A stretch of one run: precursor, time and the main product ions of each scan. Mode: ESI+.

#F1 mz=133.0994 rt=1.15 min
69.0700:0.040
70.0733:0.132
86.0965:0.246
87.0998:1.000

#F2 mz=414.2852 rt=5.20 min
98.0965:1.000
99.8535:0.304
200.2062:0.284
297.1844:0.790
315.1953:0.320

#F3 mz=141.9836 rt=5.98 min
59.9305:0.229
70.0652:0.106
113.9634:0.091
118.9676:1.000

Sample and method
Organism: Homo sapiens
Mass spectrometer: Q Exactive
Clinical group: cystic fibrosis
Treatment: before Trikafta
Study: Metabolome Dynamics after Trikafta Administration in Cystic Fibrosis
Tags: Cystic fibrosis, TRIKAFTA
Repository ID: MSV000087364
